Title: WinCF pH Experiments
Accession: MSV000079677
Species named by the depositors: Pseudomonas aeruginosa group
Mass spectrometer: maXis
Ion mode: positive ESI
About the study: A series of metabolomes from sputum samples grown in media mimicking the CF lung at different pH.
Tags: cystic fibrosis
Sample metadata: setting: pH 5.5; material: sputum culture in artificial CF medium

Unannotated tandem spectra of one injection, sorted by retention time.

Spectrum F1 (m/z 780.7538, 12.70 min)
780.7496 36
778.7497 44
777.8441 15
777.7501 51
776.7288 20
741.8618 12
735.7124 12
722.6655 18
721.6642 35
717.7039 18
606.5577 12
597.6398 33
586.7646 12
575.6467 14
522.7322 15
494.7002 12
483.6573 20
482.6578 20
441.3743 14
391.3814 12
338.2842 12
317.2527 12
313.2815 12
288.1779 13
285.1682 13
272.2879 17
243.2468 15
221.1384 14
213.1736 12
197.2026 13
184.1194 100
173.1992 24
147.0195 14
137.1250 12
101.0982 14
81.0905 15

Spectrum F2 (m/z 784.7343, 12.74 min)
784.7321 15
782.9695 6
782.7028 8
781.9868 7
780.9933 4
780.7006 4
743.6053 4
726.6526 4
723.6301 3
721.6312 4
643.7782 3
630.7352 3
598.6150 3
554.5148 6
481.4157 3
424.3530 6
389.3838 3
307.2264 4
297.1581 5
281.1422 3
279.1357 5
264.2924 3
251.1509 5
247.2163 4
225.1775 4
185.1073 5
184.1080 100
181.1216 3
147.0087 11
146.0307 3
125.0216 3
124.1130 4
122.1407 4
115.1300 4
99.1005 4
81.0852 4

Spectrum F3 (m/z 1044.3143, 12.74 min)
1040.9299 8
1040.9062 8
879.9064 7
687.6799 6
677.6240 7
676.7549 6
585.2773 6
565.4172 6
540.6638 6
538.6929 17
537.6804 41
536.6778 100
535.2643 7
523.6876 6
522.7006 10
511.4617 10
510.6566 39
509.7487 6
508.5077 6
508.3911 6
480.2985 6
479.2895 7
433.2810 7
377.1826 11
368.6867 6
367.2142 6
349.1972 6
339.0375 7
313.2503 6
207.1816 6
192.1911 6
191.0628 6
186.0915 6
151.1437 6
101.0895 6
99.1124 6

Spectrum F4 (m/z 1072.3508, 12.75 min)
994.8929 3
812.7496 3
808.7250 3
689.6310 3
635.5374 2
559.6730 3
545.0178 3
541.8247 3
539.6945 4
538.6901 19
538.5811 3
537.7970 5
537.7502 3
537.6826 41
536.7861 4
536.6787 100
536.3734 3
534.6605 4
531.6187 2
523.7038 4
515.5830 3
450.2774 3
432.2502 2
430.1820 3
395.2153 3
387.2253 3
354.2379 3
299.1209 3
298.0388 3
294.3301 3
278.2762 3
239.7737 2
222.1805 3
220.1641 2
219.1799 3
124.1084 5

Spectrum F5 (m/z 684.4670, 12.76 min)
684.4671 50
681.8348 16
653.3717 17
607.6120 16
546.0009 16
497.7465 17
430.2532 41
429.2547 100
425.4151 27
373.2847 17
359.1661 52
356.2052 29
355.3439 15
355.2050 22
351.3111 22
342.1479 21
341.1516 28
315.2707 17
313.2478 43
300.1782 16
299.1714 36
295.2286 33
293.9029 16
281.1558 19
257.1577 51
242.1752 16
241.1878 17
240.1528 16
239.1897 27
239.1472 53
225.1280 16
222.1708 15
194.1295 18
151.1828 17
151.1314 16
121.9447 15

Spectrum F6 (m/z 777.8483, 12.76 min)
777.8440 100
775.8303 63
774.9235 20
774.8472 9
740.1974 9
721.7459 24
716.8011 9
664.6411 9
661.8936 10
641.8505 11
620.8153 9
595.6962 10
589.8583 12
523.8066 16
522.7947 15
509.7464 14
508.7389 13
482.7119 9
478.6991 9
475.1300 10
471.8248 11
463.4795 10
375.7318 10
341.3042 12
272.1947 9
267.2869 9
267.1885 21
253.2551 12
243.2035 10
196.1431 10
195.1723 12
184.1439 41
175.1988 9
173.2162 15
147.0337 14
93.1018 11

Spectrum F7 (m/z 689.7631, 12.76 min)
689.7611 100
687.8174 11
687.7400 9
686.9073 13
625.4458 8
599.7988 8
578.6066 16
577.6810 8
577.5926 16
510.7921 11
482.7210 16
433.2480 12
432.2480 14
431.2644 8
430.2594 9
429.2566 13
418.1974 9
361.1653 13
359.1642 15
355.1992 15
343.1407 13
325.7888 8
318.2608 8
287.1086 9
277.3259 10
275.2703 8
241.3003 8
240.1447 15
239.1840 8
225.1465 8
193.1197 9
181.1994 10
138.8784 11
137.1662 8
123.1606 10
101.1081 9

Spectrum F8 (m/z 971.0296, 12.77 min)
971.0301 100
969.1685 9
955.1230 9
909.1221 12
868.8872 10
781.9282 9
630.8604 14
536.7792 25
529.5873 11
523.8096 10
522.8008 20
510.7442 9
509.7437 14
493.4352 10
475.8367 11
474.4404 11
467.7134 12
466.7145 30
436.3818 10
432.3463 10
419.3528 12
418.3489 12
406.2651 9
405.2679 10
401.3390 9
399.3976 10
397.3460 17
381.2980 9
379.3244 9
348.2734 14
321.2329 16
257.1777 10
184.1420 9
180.2025 9
124.1369 13
118.1305 16

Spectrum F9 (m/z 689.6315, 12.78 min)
689.6307 100
669.5992 9
628.8029 10
628.5936 9
613.7148 10
578.4890 16
577.4865 12
576.6124 11
536.6765 13
465.4401 12
465.3392 9
390.7680 10
361.0929 13
359.0902 10
358.1341 24
357.1422 13
355.1496 10
343.0852 9
308.2016 10
295.2123 10
285.0674 16
272.0254 10
266.3144 9
251.1806 10
242.1396 14
241.1901 10
241.1181 10
239.1044 10
225.1846 10
214.1218 9
207.0740 10
152.1238 16
149.0711 9
124.1135 9
118.1105 10
78.9145 9

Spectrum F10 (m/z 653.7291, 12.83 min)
651.6821 3
650.7892 4
635.7119 4
634.7139 9
632.7195 7
617.6965 3
616.6974 7
605.6987 6
604.7029 3
531.7900 3
377.3190 3
369.4530 3
368.4362 4
352.3712 3
351.3607 3
283.3239 6
282.3195 13
278.3287 3
268.3051 3
266.3145 9
265.3113 22
264.3092 100
254.2257 3
253.3118 7
252.3065 23
250.3009 3
243.1504 4
211.2323 4
194.0486 3
192.1481 3
145.1568 4
143.1100 3
111.1307 4
110.1237 3
83.1013 3
83.0632 4

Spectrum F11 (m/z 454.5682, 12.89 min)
427.3711 25
420.4620 37
412.4619 41
381.3965 45
381.2762 25
347.3553 27
344.1947 27
332.2581 25
307.3382 32
294.0942 33
284.3358 32
283.2993 25
277.3282 32
271.2047 25
267.2058 27
258.3186 38
240.2977 37
232.2037 40
230.2811 31
228.2733 39
226.2864 100
202.2420 25
198.2446 73
189.1562 44
177.1372 38
147.1011 26
144.1384 36
139.1323 32
132.1179 29
124.0994 43
111.1338 32
111.0646 55
95.0988 53

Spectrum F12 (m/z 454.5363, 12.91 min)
454.5382 100
452.5558 20
452.5155 7
452.4091 6
436.5327 24
413.2980 6
405.2428 6
373.3383 6
340.3500 6
325.2718 7
286.3348 7
282.3349 6
259.2601 6
258.3057 7
256.2845 6
255.3094 8
254.3035 16
226.2698 16
214.2736 6
212.2551 6
207.2341 6
202.2592 6
198.2357 13
179.1628 8
157.1919 8
146.0898 6
145.1135 7
144.1261 6
131.0917 6
112.9272 6
111.1240 7
101.0799 6
100.1237 6
97.0741 9
91.0600 8
85.1047 6
